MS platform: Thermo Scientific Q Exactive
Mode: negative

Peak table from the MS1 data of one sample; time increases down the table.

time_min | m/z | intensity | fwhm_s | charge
7.91 | 143.035 | 2.6e5 | 8 | -
7.91 | 221.067 | 2.2e5 | 7 | -
7.91 | 125.024 | 2.2e5 | 8 | -
7.91 | 257.103 | 1.9e5 | 9 | -
7.91 | 231.088 | 7.0e5 | 7 | 1
7.91 | 229.072 | 6.8e5 | 7 | -
7.91 | 187.072 | 6.0e5 | 7 | 1
7.91 | 215.056 | 5.6e5 | 7 | -
7.91 | 217.072 | 4.8e5 | 6 | -
7.91 | 322.069 | 4.8e5 | 7 | -
7.91 | 115.076 | 4.6e5 | 99 | -
7.91 | 257.067 | 4.0e5 | 9 | -
7.91 | 157.051 | 3.9e5 | 9 | -
7.91 | 227.056 | 3.9e5 | 8 | 1
7.91 | 229.108 | 3.5e5 | 8 | -
7.91 | 231.099 | 2.9e5 | 6 | -
7.91 | 273.098 | 2.8e5 | 7 | -
7.91 | 319.095 | 2.5e5 | 7 | 1
7.91 | 199.061 | 2.4e5 | 8 | -
7.91 | 245.067 | 2.2e5 | 7 | -
7.91 | 271.083 | 2.0e5 | 8 | -
7.91 | 185.082 | 1.9e5 | 12 | -
7.92 | 127.077 | 4.7e5 | 8 | -
7.92 | 157.014 | 4.0e5 | 7 | -
7.92 | 189.041 | 3.7e5 | 7 | -
7.92 | 259.073 | 3.6e5 | 6 | 1
7.92 | 171.066 | 3.3e5 | 10 | -
7.92 | 101.061 | 3.2e5 | 131 | -
7.92 | 299.092 | 2.6e5 | 5 | -
7.92 | 187.025 | 5.9e5 | 7 | 1
7.92 | 155.035 | 3.7e5 | 7 | -
7.92 | 175.025 | 2.7e5 | 7 | -
7.93 | 295.050 | 3.5e5 | 9 | -
7.93 | 196.025 | 2.0e5 | 8 | -
7.94 | 132.900 | 5.2e5 | 13 | -
7.94 | 199.969 | 1.9e5 | 9 | -
7.95 | 116.929 | 8.3e5 | 11 | -
7.95 | 216.099 | 8.0e5 | 6 | 1
7.95 | 73.029 | 7.8e5 | 104 | -
7.95 | 145.014 | 2.0e5 | 12 | -
7.96 | 135.895 | 1.2e6 | 13 | -
7.96 | 279.095 | 2.1e5 | 5 | -
7.96 | 137.892 | 3.9e5 | 13 | -
7.97 | 76.970 | 2.1e5 | 55 | -
7.97 | 114.936 | 9.7e5 | 2 | -
7.97 | 194.906 | 3.8e5 | 13 | -
7.99 | 114.936 | 9.6e5 | 1 | -
7.99 | 235.954 | 3.4e5 | 47 | -
8.00 | 95.980 | 2.4e5 | 44 | -
8.02 | 114.936 | 9.5e5 | 4 | -
8.03 | 86.000 | 1.0e6 | 110 | -
8.05 | 167.837 | 2.0e5 | 13 | -
8.07 | 169.834 | 2.2e5 | 13 | -
8.08 | 94.925 | 3.4e5 | 40 | -
8.08 | 114.936 | 9.0e5 | 35 | -
8.12 | 92.928 | 4.9e5 | 51 | -
8.13 | 119.017 | 1.2e6 | 50 | -
8.14 | 172.958 | 3.3e5 | 49 | -
8.15 | 141.070 | 2.0e5 | 4 | -
8.16 | 176.984 | 2.1e5 | 46 | -
8.18 | 144.103 | 3.0e5 | 24 | -
8.20 | 94.030 | 5.7e5 | 18 | -
8.20 | 138.020 | 7.6e5 | 21 | -
8.21 | 182.010 | 1.2e6 | 17 | -
8.22 | 141.071 | 2.2e5 | 12 | -
8.31 | 164.003 | 2.9e5 | 3 | -
8.31 | 140.962 | 2.0e5 | 5 | -
8.34 | 164.140 | 3.5e5 | 4 | -
8.35 | 219.175 | 1.9e5 | 65 | -
8.37 | 141.069 | 2.1e5 | 3 | -
8.38 | 164.138 | 4.4e5 | 4 | -
8.40 | 106.041 | 3.5e5 | 1 | -
8.40 | 537.665 | 2.5e5 | 17 | 2
8.41 | 164.004 | 5.3e5 | 5 | -
8.41 | 140.964 | 2.2e5 | 8 | -
8.42 | 106.041 | 3.0e5 | 2 | -
8.45 | 164.137 | 5.5e5 | 2 | -
8.46 | 164.004 | 8.0e5 | 6 | -
8.46 | 126.905 | 5.8e5 | 81 | -
8.49 | 299.071 | 1.9e5 | 19 | -
8.49 | 164.005 | 8.4e5 | 4 | 1
8.49 | 164.151 | 2.7e5 | 6 | -
8.50 | 140.964 | 2.5e5 | 5 | -
8.50 | 261.041 | 2.2e5 | 20 | -
8.51 | 285.086 | 3.8e5 | 22 | 1
8.52 | 141.071 | 2.4e5 | 6 | -
8.53 | 112.986 | 1.0e6 | 107 | -
8.53 | 126.905 | 5.8e5 | 4 | -
8.53 | 163.991 | 3.1e5 | 4 | -
8.54 | 151.061 | 1.0e6 | 252 | -
8.54 | 116.051 | 3.7e5 | 23 | -
8.55 | 164.141 | 5.5e5 | 2 | -
8.55 | 126.905 | 5.6e5 | 2 | -
8.56 | 164.003 | 8.4e5 | 2 | 1
8.56 | 525.665 | 3.2e5 | 19 | -
8.56 | 130.039 | 2.4e5 | 3 | -
8.56 | 140.963 | 2.2e5 | 5 | -
8.57 | 130.134 | 3.5e5 | 2 | -
8.57 | 141.070 | 2.5e5 | 3 | -
8.60 | 164.153 | 3.6e5 | 3 | -
8.60 | 158.061 | 2.8e5 | 28 | -
8.61 | 260.060 | 5.2e5 | 25 | -
8.61 | 265.075 | 3.7e5 | 107 | -
8.61 | 165.069 | 3.6e5 | 27 | -
8.61 | 140.964 | 2.5e5 | 4 | -
8.62 | 164.005 | 1.1e6 | 6 | 1
8.62 | 200.048 | 3.2e5 | 26 | -
8.62 | 248.054 | 2.1e5 | 23 | -
8.62 | 246.075 | 1.5e6 | 26 | -
8.62 | 166.076 | 3.0e5 | 26 | -
8.62 | 227.202 | 2.0e5 | 157 | -
8.63 | 119.017 | 1.2e6 | 5 | -
8.63 | 204.064 | 3.5e5 | 27 | 1
8.64 | 126.905 | 6.2e5 | 4 | -
8.65 | 222.030 | 3.8e5 | 28 | -
8.65 | 119.017 | 1.3e6 | 4 | -
8.65 | 340.034 | 3.7e5 | 27 | -
8.66 | 130.040 | 9.7e5 | 5 | -
8.66 | 98.967 | 5.3e5 | 3 | -
8.66 | 199.170 | 2.4e5 | 172 | -
8.67 | 130.041 | 1.1e6 | 4 | -
8.67 | 114.936 | 7.4e5 | 2 | -
8.67 | 166.078 | 3.1e5 | 26 | -
8.68 | 126.905 | 6.3e5 | 5 | -
8.68 | 524.657 | 1.9e5 | 17 | -
8.70 | 164.140 | 8.6e5 | 8 | -
8.71 | 130.146 | 3.9e5 | 6 | -
8.72 | 114.936 | 8.0e5 | 3 | -
8.73 | 115.076 | 4.1e5 | 3 | -
8.73 | 87.045 | 3.6e5 | 12 | -
8.74 | 130.134 | 1.2e6 | 6 | -
8.74 | 130.031 | 5.2e5 | 6 | -
8.75 | 98.967 | 5.4e5 | 7 | -
8.75 | 130.039 | 1.6e6 | 2 | -
8.75 | 157.123 | 5.3e5 | 346 | -
8.77 | 130.029 | 5.4e5 | 6 | -
8.77 | 317.148 | 2.0e5 | 24 | 1
8.78 | 87.045 | 4.2e5 | 5 | -
8.79 | 106.041 | 5.5e5 | 1 | -
8.79 | 114.936 | 8.4e5 | 4 | -
8.81 | 119.017 | 1.3e6 | 3 | -
8.82 | 130.144 | 6.9e5 | 5 | -
8.82 | 130.031 | 5.1e5 | 3 | -
8.83 | 143.108 | 3.6e5 | 346 | -
8.84 | 130.031 | 6.3e5 | 4 | -
8.84 | 114.936 | 9.4e5 | 7 | -
8.84 | 132.038 | 2.4e5 | 20 | -
8.85 | 179.038 | 1.2e6 | 123 | -
8.86 | 163.991 | 2.3e5 | 9 | -
8.86 | 98.967 | 5.2e5 | 38 | -
8.86 | 242.078 | 3.9e5 | 29 | -
8.87 | 130.145 | 7.9e5 | 1 | -
8.87 | 87.045 | 3.8e5 | 10 | -
8.88 | 119.017 | 1.5e6 | 4 | -
8.91 | 129.092 | 2.2e5 | 119 | -
8.92 | 119.017 | 1.4e6 | 3 | -
8.92 | 130.030 | 9.8e5 | 6 | -
8.93 | 215.129 | 5.9e5 | 23 | -
8.93 | 171.139 | 2.2e5 | 344 | -
8.94 | 129.973 | 1.9e5 | 2 | -
8.94 | 130.144 | 9.9e5 | 7 | 1
8.94 | 114.936 | 7.8e5 | 4 | -
8.94 | 130.032 | 5.5e5 | 2 | -
8.94 | 126.905 | 5.5e5 | 2 | -
8.96 | 147.045 | 7.8e5 | 9 | -
8.96 | 141.070 | 2.6e5 | 13 | -
8.97 | 130.030 | 1.0e6 | 2 | -
8.97 | 92.928 | 2.9e5 | 33 | -
8.98 | 86.000 | 7.5e5 | 3 | -
8.99 | 130.144 | 1.1e6 | 5 | -
8.99 | 128.036 | 6.5e5 | 10 | -
8.99 | 116.934 | 3.6e5 | 1 | -
8.99 | 173.004 | 2.7e5 | 39 | -
9.00 | 130.030 | 1.2e6 | 2 | -
9.00 | 131.084 | 8.4e5 | 53 | -
9.01 | 130.145 | 1.1e6 | 2 | -
9.01 | 283.164 | 5.0e5 | 27 | 1
9.01 | 106.041 | 3.4e5 | 2 | -
9.01 | 131.042 | 2.2e5 | 16 | -
9.01 | 166.064 | 2.2e5 | 28 | -
9.01 | 377.123 | 2.1e5 | 22 | -
9.02 | 130.031 | 1.0e6 | 2 | -
9.02 | 190.109 | 3.2e5 | 48 | -
9.02 | 214.070 | 2.4e5 | 51 | 1
9.04 | 188.046 | 4.3e5 | 36 | -
9.04 | 130.030 | 1.1e6 | 2 | -
9.05 | 213.094 | 3.4e5 | 50 | -
9.06 | 73.029 | 4.3e5 | 9 | -
9.06 | 119.017 | 1.5e6 | 3 | -
9.06 | 114.936 | 7.9e5 | 6 | -
9.06 | 170.080 | 5.0e5 | 49 | -
9.06 | 261.182 | 3.8e5 | 21 | -
9.07 | 226.075 | 9.1e5 | 47 | -
9.07 | 115.077 | 4.1e5 | 47 | -
9.07 | 306.050 | 6.3e5 | 52 | 1
9.07 | 119.947 | 4.8e5 | 23 | -
9.08 | 86.000 | 7.6e5 | 2 | -
9.08 | 116.935 | 3.8e5 | 5 | -
9.09 | 119.017 | 1.3e6 | 2 | -
9.09 | 128.036 | 8.5e5 | 6 | -
